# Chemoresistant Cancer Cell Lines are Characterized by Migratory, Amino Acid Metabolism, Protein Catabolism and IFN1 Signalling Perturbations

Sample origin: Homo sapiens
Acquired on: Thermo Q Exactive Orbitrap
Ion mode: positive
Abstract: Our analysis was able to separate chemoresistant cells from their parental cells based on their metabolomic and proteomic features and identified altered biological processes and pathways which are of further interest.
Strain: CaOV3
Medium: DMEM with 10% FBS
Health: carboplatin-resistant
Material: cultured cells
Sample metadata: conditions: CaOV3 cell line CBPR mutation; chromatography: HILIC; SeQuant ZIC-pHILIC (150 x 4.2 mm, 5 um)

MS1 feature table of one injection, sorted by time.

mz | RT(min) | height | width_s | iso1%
706.2262 | 16.26 | 2.2e6 | 4 | -
562.8592 | 16.26 | 2.1e6 | 12 | -
438.8595 | 16.26 | 1.6e6 | 12 | -
823.5942 | 16.26 | 1.4e6 | 14 | 79
858.7696 | 16.26 | 1.3e6 | 10 | -
920.7688 | 16.26 | 1.1e6 | 8 | -
137.1133 | 16.26 | 1.0e6 | 44 | -
266.8969 | 16.27 | 4.2e6 | 11 | -
668.8241 | 16.27 | 2.7e6 | 11 | -
500.8595 | 16.27 | 2.2e6 | 15 | -
332.8943 | 16.27 | 1.9e6 | 13 | -
354.8762 | 16.27 | 1.7e6 | 13 | -
522.8421 | 16.27 | 1.7e6 | 11 | -
606.8238 | 16.27 | 1.4e6 | 14 | -
823.7619 | 16.27 | 1.3e6 | 11 | -
918.2161 | 16.27 | 1.2e6 | 6 | -
988.1089 | 16.27 | 9.2e5 | 14 | -
270.8941 | 16.29 | 2.3e6 | 13 | -
332.8689 | 16.29 | 2.0e6 | 12 | -
248.9124 | 16.29 | 1.9e6 | 14 | -
618.0734 | 16.29 | 1.6e6 | 6 | -
706.3693 | 16.29 | 1.4e6 | 19 | -
394.8947 | 16.29 | 1.3e6 | 14 | -
478.8773 | 16.29 | 1.2e6 | 12 | -
482.8232 | 16.29 | 1.0e6 | 9 | -
942.7503 | 16.29 | 9.3e5 | 10 | -
310.9126 | 16.30 | 1.8e6 | 14 | -
310.8868 | 16.30 | 1.0e6 | 11 | -
922.7489 | 16.30 | 8.8e5 | 3 | -
318.9388 | 16.32 | 1.1e6 | 9 | -
110.0715 | 16.33 | 1.5e6 | 71 | -
705.9384 | 16.33 | 1.3e6 | 10 | -
617.8226 | 16.33 | 1.3e6 | 10 | 67
310.1131 | 16.33 | 1.2e6 | 11 | -
190.9927 | 16.35 | 1.9e6 | 9 | -
212.9748 | 16.35 | 1.3e6 | 12 | -
330.0732 | 16.35 | 1.0e6 | 27 | -
620.8190 | 16.35 | 9.5e5 | 11 | -
252.9672 | 16.35 | 9.4e5 | 6 | -
234.0771 | 16.36 | 4.0e6 | 49 | -
276.1555 | 16.36 | 1.1e6 | 13 | -
137.0894 | 16.38 | 1.9e6 | 9 | -
462.8201 | 16.38 | 1.2e6 | 12 | -
900.7663 | 16.39 | 9.6e5 | 18 | -
128.9392 | 16.39 | 9.0e5 | 7 | -
843.6161 | 16.39 | 8.9e5 | 6 | -
356.8555 | 16.41 | 3.6e6 | 14 | -
502.8403 | 16.41 | 1.4e6 | 12 | -
794.8026 | 16.41 | 1.2e6 | 16 | -
816.7842 | 16.41 | 1.2e6 | 14 | -
586.8212 | 16.41 | 8.9e5 | 15 | -
137.0853 | 16.42 | 1.8e6 | 51 | -
732.8021 | 16.42 | 1.5e6 | 15 | -
334.8739 | 16.44 | 5.0e6 | 15 | -
396.8482 | 16.44 | 2.2e6 | 12 | -
480.8568 | 16.44 | 1.9e6 | 14 | -
418.8560 | 16.44 | 1.8e6 | 13 | -
242.8782 | 16.44 | 1.6e6 | 16 | -
202.8855 | 16.44 | 1.3e6 | 15 | -
920.1220 | 16.44 | 9.9e5 | 16 | -
440.8385 | 16.44 | 9.5e5 | 11 | -
396.8742 | 16.45 | 4.8e6 | 14 | -
564.8388 | 16.45 | 2.4e6 | 15 | -
648.8205 | 16.45 | 1.8e6 | 14 | -
710.8213 | 16.45 | 1.7e6 | 14 | -
542.8578 | 16.47 | 4.5e6 | 15 | 11
268.9024 | 16.47 | 2.7e6 | 14 | -
626.8390 | 16.47 | 2.1e6 | 15 | -
374.8921 | 16.48 | 1.8e6 | 16 | -
458.8748 | 16.48 | 1.7e6 | 15 | -
642.8121 | 16.48 | 1.3e6 | 13 | -
823.4260 | 16.48 | 1.2e6 | 18 | 82
832.7585 | 16.48 | 9.2e5 | 10 | -
228.9099 | 16.50 | 3.1e6 | 15 | -
180.9040 | 16.50 | 2.6e6 | 16 | -
580.8129 | 16.50 | 1.6e6 | 9 | -
664.7954 | 16.50 | 1.1e6 | 7 | -
94.9297 | 16.51 | 3.0e6 | 5 | -
412.8483 | 16.51 | 2.6e6 | 14 | -
726.7948 | 16.51 | 1.1e6 | 11 | -
252.8897 | 16.51 | 9.2e5 | 12 | -
558.8312 | 16.53 | 3.2e6 | 12 | -
748.7757 | 16.53 | 9.6e5 | 10 | -
434.8302 | 16.53 | 9.5e5 | 13 | -
306.8580 | 16.55 | 3.9e6 | 13 | -
290.9093 | 16.55 | 1.6e6 | 14 | -
496.8313 | 16.55 | 1.4e6 | 12 | -
268.8635 | 16.55 | 1.3e6 | 14 | -
412.8226 | 16.55 | 1.1e6 | 11 | -
258.8523 | 16.55 | 9.3e5 | 10 | -
350.8480 | 16.56 | 3.0e6 | 13 | -
372.8293 | 16.56 | 2.2e6 | 13 | -
158.9222 | 16.56 | 1.4e6 | 22 | -
200.9749 | 16.56 | 1.1e6 | 9 | -
680.7678 | 16.56 | 1.0e6 | 11 | -
512.8051 | 16.56 | 9.7e5 | 11 | -
328.8659 | 16.58 | 4.5e6 | 16 | -
122.9457 | 16.58 | 2.1e6 | 28 | -
474.8488 | 16.58 | 1.6e6 | 12 | -
388.8036 | 16.58 | 1.4e6 | 14 | -
186.9188 | 16.58 | 1.1e6 | 16 | -
658.7875 | 16.58 | 9.7e5 | 12 | -
780.7224 | 16.58 | 8.9e5 | 5 | -
574.8051 | 16.59 | 2.5e6 | 12 | -
390.8665 | 16.59 | 1.5e6 | 13 | -
284.8765 | 16.59 | 1.5e6 | 14 | -
596.7875 | 16.59 | 1.4e6 | 11 | -
256.9410 | 16.59 | 1.2e6 | 8 | -
178.9929 | 16.61 | 2.1e6 | 10 | -
612.7603 | 16.61 | 1.1e6 | 14 | -
705.9387 | 16.61 | 1.0e6 | 5 | -
841.7822 | 16.61 | 9.7e5 | 11 | -
322.8314 | 16.62 | 2.1e6 | 14 | -
306.8839 | 16.62 | 1.8e6 | 14 | -
120.0657 | 16.62 | 1.4e6 | 59 | -
272.9149 | 16.62 | 1.4e6 | 8 | -
216.9488 | 16.64 | 2.0e6 | 10 | -
589.0445 | 16.64 | 1.7e6 | 15 | -
170.0926 | 16.64 | 1.1e6 | 49 | -
611.0258 | 16.64 | 1.0e6 | 12 | -
841.8660 | 16.64 | 9.8e5 | 8 | -
338.8867 | 16.64 | 9.0e5 | 9 | -
194.9668 | 16.65 | 2.7e6 | 10 | -
428.8223 | 16.65 | 2.5e6 | 15 | -
366.8219 | 16.65 | 2.2e6 | 16 | -
202.8927 | 16.65 | 1.8e6 | 17 | -
406.8403 | 16.65 | 1.6e6 | 18 | -
918.3991 | 16.65 | 1.4e6 | 7 | -
232.9226 | 16.67 | 1.9e6 | 11 | -
490.8229 | 16.67 | 1.6e6 | 15 | -
404.7771 | 16.67 | 1.0e6 | 14 | -
137.0568 | 16.67 | 9.6e5 | 14 | -
592.7776 | 16.67 | 9.3e5 | 15 | -
823.9292 | 16.67 | 9.0e5 | 15 | -
584.0891 | 16.68 | 2.7e6 | 14 | -
210.9406 | 16.68 | 1.7e6 | 11 | -
196.8777 | 16.68 | 1.5e6 | 15 | -
248.8965 | 16.68 | 1.1e6 | 10 | -
344.8399 | 16.70 | 3.9e6 | 17 | -
284.8376 | 16.70 | 2.3e6 | 16 | -
244.8839 | 16.70 | 2.1e6 | 18 | -
627.0000 | 16.70 | 1.6e6 | 12 | -
605.0184 | 16.71 | 2.5e6 | 13 | -
382.7959 | 16.71 | 2.5e6 | 15 | -
590.7794 | 16.71 | 2.5e6 | 15 | -
506.7971 | 16.71 | 2.1e6 | 17 | -
628.7347 | 16.71 | 1.2e6 | 13 | -
446.7951 | 16.71 | 1.2e6 | 12 | -
690.7345 | 16.71 | 1.0e6 | 11 | -
338.8063 | 16.73 | 2.2e6 | 17 | -
420.7518 | 16.73 | 1.3e6 | 15 | -
642.9742 | 16.73 | 1.1e6 | 13 | -
346.8381 | 16.74 | 1.2e6 | 17 | -
137.0513 | 16.74 | 9.4e5 | 7 | -
260.8576 | 16.76 | 4.9e6 | 27 | -
444.7967 | 16.76 | 2.8e6 | 15 | -
322.8599 | 16.76 | 1.8e6 | 17 | -
644.7087 | 16.76 | 1.7e6 | 17 | -
608.7519 | 16.76 | 1.4e6 | 15 | -
777.1110 | 16.76 | 1.4e6 | 5 | -
400.7680 | 16.76 | 1.0e6 | 25 | -
664.9556 | 16.76 | 9.1e5 | 14 | -
606.7535 | 16.77 | 3.4e6 | 17 | -
422.8144 | 16.77 | 2.8e6 | 24 | -
218.8663 | 16.77 | 2.6e6 | 20 | -
544.7532 | 16.77 | 1.3e6 | 12 | -
508.0037 | 16.77 | 1.3e6 | 35 | -
262.8557 | 16.77 | 1.2e6 | 24 | -
646.7070 | 16.77 | 9.3e5 | 14 | -
424.8131 | 16.77 | 9.2e5 | 23 | -
362.8120 | 16.80 | 1.6e6 | 27 | -
706.7091 | 16.80 | 1.4e6 | 15 | -
744.6647 | 16.80 | 1.1e6 | 16 | -
806.6639 | 16.80 | 1.1e6 | 17 | -
398.7693 | 16.82 | 2.3e6 | 29 | -
436.7248 | 16.82 | 1.2e6 | 23 | -
360.8138 | 16.83 | 5.6e6 | 27 | -
522.7709 | 16.83 | 3.7e6 | 25 | -
354.7796 | 16.83 | 2.8e6 | 27 | -
462.7687 | 16.83 | 1.6e6 | 25 | -
460.7704 | 16.85 | 4.6e6 | 25 | -
300.8115 | 16.85 | 3.0e6 | 27 | -
760.6378 | 16.86 | 1.4e6 | 30 | -
622.7265 | 16.88 | 4.5e6 | 32 | 9
212.8519 | 16.88 | 1.5e6 | 62 | -
662.6812 | 16.88 | 1.5e6 | 26 | -
356.7777 | 16.88 | 1.2e6 | 22 | -
722.6828 | 16.89 | 1.9e6 | 30 | -
309.1655 | 16.89 | 1.5e6 | 14 | 22
174.8961 | 16.89 | 1.5e6 | 35 | -
524.7697 | 16.89 | 1.5e6 | 27 | -
283.0127 | 16.89 | 9.3e5 | 13 | -
960.5485 | 16.89 | 9.0e5 | 28 | -
724.6807 | 16.91 | 1.2e6 | 25 | -
320.9686 | 16.91 | 9.0e5 | 12 | -
336.9423 | 16.92 | 2.0e6 | 14 | -
757.7184 | 16.92 | 9.1e5 | 21 | -
762.6357 | 16.92 | 8.7e5 | 30 | -
298.9861 | 16.94 | 2.7e6 | 14 | -
436.8988 | 16.94 | 1.0e6 | 11 | -
624.7252 | 16.95 | 2.0e6 | 27 | -
822.6394 | 16.95 | 1.6e6 | 31 | -
922.5929 | 16.95 | 1.2e6 | 22 | -
824.6377 | 16.95 | 1.0e6 | 26 | -
841.6991 | 16.95 | 9.5e5 | 15 | -
738.7395 | 16.97 | 1.3e6 | 23 | -
922.3104 | 16.97 | 9.3e5 | 8 | -
168.9226 | 16.99 | 1.5e6 | 70 | -
918.3969 | 16.99 | 1.1e6 | 16 | -
265.1313 | 17.00 | 4.2e6 | 96 | -
830.6709 | 17.00 | 1.1e6 | 4 | -
841.8651 | 17.00 | 1.0e6 | 10 | -
719.7628 | 17.02 | 1.3e6 | 19 | 84
860.5932 | 17.02 | 1.1e6 | 26 | -
739.2413 | 17.03 | 9.5e5 | 21 | -
921.3058 | 17.05 | 1.6e6 | 18 | -
560.7260 | 17.05 | 1.3e6 | 34 | -
140.9176 | 17.05 | 1.2e6 | 71 | -
660.6828 | 17.06 | 2.3e6 | 30 | -
876.5688 | 17.06 | 1.9e6 | 45 | -
137.0555 | 17.06 | 1.0e6 | 9 | -
318.7838 | 17.06 | 9.6e5 | 25 | -
742.6536 | 17.08 | 1.1e6 | 51 | -
842.1162 | 17.08 | 9.4e5 | 5 | -
340.8298 | 17.09 | 3.3e6 | 65 | -
841.9481 | 17.09 | 9.7e5 | 17 | -
1013.6306 | 17.11 | 1.2e6 | 5 | -
902.3283 | 17.11 | 9.8e5 | 17 | -
372.7516 | 17.12 | 2.3e6 | 49 | -
250.8077 | 17.12 | 1.1e6 | 43 | -
243.1434 | 17.12 | 1.1e6 | 19 | -
1017.7311 | 17.12 | 1.0e6 | 8 | -
94.9321 | 17.12 | 9.7e5 | 20 | -
316.7853 | 17.14 | 5.4e6 | 55 | -
478.7427 | 17.14 | 4.0e6 | 52 | -
556.8775 | 17.14 | 9.4e5 | 11 | -
414.7432 | 17.15 | 4.1e6 | 46 | -
180.8716 | 17.15 | 2.2e6 | 63 | -
177.8788 | 17.15 | 2.0e6 | 66 | -
642.6978 | 17.15 | 1.8e6 | 37 | -
514.6989 | 17.15 | 1.3e6 | 42 | -
176.8594 | 17.15 | 1.0e6 | 65 | -
381.0095 | 17.17 | 5.3e6 | 11 | 16
278.8295 | 17.17 | 5.0e6 | 60 | -
676.6558 | 17.17 | 4.3e6 | 46 | -
540.7436 | 17.17 | 3.7e6 | 55 | -
251.0545 | 17.17 | 1.9e6 | 81 | -
327.0797 | 17.17 | 1.5e6 | 12 | -
976.5242 | 17.17 | 1.3e6 | 35 | -
921.5813 | 17.17 | 1.2e6 | 5 | -
148.0604 | 17.18 | 4.0e6 | 13 | -
176.8692 | 17.18 | 2.2e6 | 68 | -
456.9215 | 17.18 | 1.9e6 | 12 | -
452.6980 | 17.18 | 1.7e6 | 40 | -
740.6552 | 17.20 | 3.3e6 | 48 | 15
776.6118 | 17.20 | 2.7e6 | 35 | -
418.9654 | 17.20 | 2.5e6 | 13 | 17
480.1029 | 17.20 | 1.1e6 | 12 | -
921.6683 | 17.20 | 1.0e6 | 5 | -
978.5218 | 17.20 | 9.9e5 | 40 | -
656.8328 | 17.20 | 9.8e5 | 10 | -
370.7535 | 17.21 | 4.4e6 | 58 | -
678.6541 | 17.21 | 2.4e6 | 50 | -
442.1471 | 17.21 | 1.9e6 | 14 | 21
778.6096 | 17.21 | 1.6e6 | 44 | -
938.5706 | 17.21 | 1.5e6 | 44 | -
940.2835 | 17.21 | 9.8e5 | 13 | -
242.6419 | 17.23 | 3.5e6 | 19 | -
416.7416 | 17.23 | 1.9e6 | 43 | -
878.5665 | 17.23 | 1.5e6 | 49 | -
170.9207 | 17.23 | 9.2e5 | 61 | -
838.6125 | 17.24 | 3.4e6 | 52 | -
380.7846 | 17.24 | 1.1e6 | 43 | -
576.7004 | 17.26 | 2.9e6 | 45 | 15
840.6106 | 17.26 | 2.4e6 | 45 | -
802.9398 | 17.26 | 1.1e6 | 5 | -
816.5657 | 17.26 | 8.8e5 | 25 | -
238.8757 | 17.27 | 2.6e6 | 66 | -
542.7420 | 17.27 | 1.2e6 | 31 | -
219.0266 | 17.29 | 3.6e6 | 15 | 10
252.0477 | 17.29 | 2.2e6 | 71 | -
940.5673 | 17.29 | 1.3e6 | 38 | -
738.6567 | 17.30 | 4.7e6 | 51 | -
440.7865 | 17.30 | 4.0e6 | 63 | -
578.6989 | 17.30 | 1.6e6 | 46 | -
845.1117 | 17.30 | 1.1e6 | 12 | -
234.8399 | 17.32 | 3.7e6 | 65 | -
176.8631 | 17.32 | 1.1e6 | 41 | -
1013.6337 | 17.32 | 9.3e5 | 8 | -
222.0292 | 17.33 | 1.5e6 | 64 | -
921.6679 | 17.33 | 1.2e6 | 10 | -
137.0818 | 17.33 | 9.5e5 | 9 | -
651.1150 | 17.35 | 4.1e6 | 13 | 27
493.3003 | 17.35 | 1.2e6 | 59 | 30
918.2170 | 17.35 | 1.1e6 | 6 | -
823.9290 | 17.35 | 1.0e6 | 5 | -
764.9811 | 17.36 | 9.7e5 | 16 | -
717.4669 | 17.38 | 5.0e6 | 91 | 45
689.0704 | 17.38 | 2.1e6 | 14 | -
727.0267 | 17.38 | 1.5e6 | 14 | -
215.0066 | 17.38 | 1.3e6 | 10 | -
921.9408 | 17.38 | 1.2e6 | 5 | -
746.0979 | 17.38 | 1.1e6 | 15 | 32
480.7411 | 17.39 | 9.2e5 | 39 | -
653.1139 | 17.39 | 8.8e5 | 14 | -
841.6140 | 17.39 | 8.7e5 | 25 | -
492.3030 | 17.41 | 3.3e6 | 89 | -
411.1890 | 17.47 | 2.0e6 | 110 | -
921.5766 | 17.49 | 1.0e6 | 5 | -
346.0469 | 17.50 | 1.0e6 | 81 | -
918.3056 | 17.52 | 8.8e5 | 7 | -
137.0818 | 17.56 | 9.5e5 | 12 | -
842.1174 | 17.58 | 1.2e6 | 7 | -
337.1716 | 17.59 | 2.4e6 | 25 | 20
841.7830 | 17.62 | 1.3e6 | 8 | -
918.3083 | 17.65 | 1.4e6 | 14 | -
845.0272 | 17.65 | 9.1e5 | 27 | -
706.3692 | 17.68 | 9.5e5 | 5 | -
777.2608 | 17.70 | 1.1e6 | 6 | -
304.1615 | 17.71 | 2.2e6 | 12 | -
176.0919 | 17.76 | 3.6e6 | 28 | -
845.1110 | 17.79 | 8.7e5 | 7 | -
144.9941 | 17.86 | 9.6e5 | 37 | -
918.1248 | 17.89 | 9.5e5 | 6 | -
841.9498 | 17.96 | 1.1e6 | 5 | -
841.8651 | 18.06 | 1.1e6 | 22 | -
375.2232 | 18.09 | 2.5e6 | 14 | -
744.7699 | 18.09 | 8.7e5 | 5 | -
188.1157 | 18.14 | 2.6e6 | 12 | -
744.5878 | 18.15 | 9.2e5 | 7 | -
844.9433 | 18.26 | 9.4e5 | 7 | -
841.9473 | 18.29 | 1.3e6 | 5 | -
777.0292 | 18.31 | 9.7e5 | 16 | -
744.6779 | 18.34 | 9.9e5 | 8 | -
918.3037 | 18.35 | 1.0e6 | 6 | -
744.7675 | 18.48 | 9.5e5 | 8 | -
841.9489 | 18.54 | 1.0e6 | 13 | -
918.3082 | 18.57 | 1.0e6 | 3 | -
96.9279 | 18.60 | 1.9e6 | 13 | -
144.9918 | 18.63 | 1.1e6 | 112 | -
777.1077 | 18.63 | 9.6e5 | 23 | -
777.2619 | 18.64 | 9.9e5 | 16 | -
918.1242 | 18.67 | 9.6e5 | 4 | -
268.9459 | 18.70 | 2.6e6 | 12 | -
306.9017 | 18.70 | 1.1e6 | 8 | -
841.7811 | 18.72 | 1.7e6 | 5 | -
308.2180 | 18.72 | 1.3e6 | 154 | -
918.2176 | 18.73 | 1.1e6 | 11 | -
210.0609 | 18.75 | 3.5e6 | 13 | 8
214.8401 | 18.75 | 1.2e6 | 15 | -
681.5165 | 18.77 | 1.1e6 | 232 | -
777.3391 | 18.77 | 8.9e5 | 9 | -
212.8423 | 18.78 | 3.9e6 | 16 | -
153.9572 | 18.80 | 1.2e6 | 10 | -
268.8084 | 18.80 | 1.1e6 | 17 | -
779.3374 | 18.80 | 8.9e5 | 5 | -
370.0128 | 18.81 | 2.6e6 | 223 | -
310.8095 | 18.81 | 2.2e6 | 10 | -
372.0106 | 18.83 | 1.5e6 | 164 | -
158.9124 | 18.83 | 1.0e6 | 12 | -
176.8841 | 18.84 | 1.3e6 | 10 | -
424.1020 | 18.86 | 2.7e6 | 14 | 16
196.8686 | 18.86 | 1.3e6 | 15 | -
777.1839 | 18.87 | 9.9e5 | 18 | -
144.9634 | 18.87 | 9.0e5 | 8 | -
145.0047 | 18.87 | 9.0e5 | 11 | -
841.6136 | 18.90 | 1.1e6 | 10 | -
236.9172 | 18.92 | 2.3e6 | 161 | -
344.0489 | 18.92 | 1.3e6 | 12 | -
306.0931 | 18.93 | 2.5e6 | 13 | -
841.7807 | 18.93 | 1.3e6 | 6 | -
841.8657 | 18.98 | 1.5e6 | 4 | -
144.9941 | 18.98 | 1.3e6 | 181 | -
411.7800 | 18.98 | 1.2e6 | 94 | -
105.9537 | 18.99 | 4.1e6 | 237 | -
145.9794 | 18.99 | 1.5e6 | 161 | -
777.1093 | 18.99 | 9.6e5 | 11 | -
453.8452 | 19.01 | 1.7e6 | 133 | -
696.5370 | 19.01 | 1.4e6 | 188 | -
112.0871 | 19.01 | 1.3e6 | 231 | -
192.8876 | 19.02 | 2.8e6 | 163 | -
415.7766 | 19.02 | 1.6e6 | 82 | -
714.9765 | 19.04 | 9.4e5 | 6 | -
471.3749 | 19.10 | 2.4e6 | 225 | -
328.8419 | 19.10 | 9.2e5 | 104 | -
413.7777 | 19.12 | 2.1e6 | 95 | -
714.8918 | 19.12 | 1.5e6 | 9 | -
194.8860 | 19.13 | 2.5e6 | 171 | -
777.2627 | 19.13 | 9.6e5 | 10 | -
147.9836 | 19.15 | 3.5e6 | 181 | -
777.0311 | 19.16 | 9.1e5 | 8 | -
841.6984 | 19.18 | 1.1e6 | 10 | -
841.9497 | 19.22 | 1.3e6 | 6 | -
918.0344 | 19.25 | 9.6e5 | 6 | -
714.8913 | 19.27 | 1.2e6 | 6 | -
144.9703 | 19.30 | 1.4e6 | 238 | -
841.8652 | 19.30 | 1.2e6 | 21 | -
106.0865 | 19.30 | 1.0e6 | 166 | -
144.9668 | 19.33 | 9.2e5 | 24 | -
455.3495 | 19.35 | 1.6e6 | 214 | -
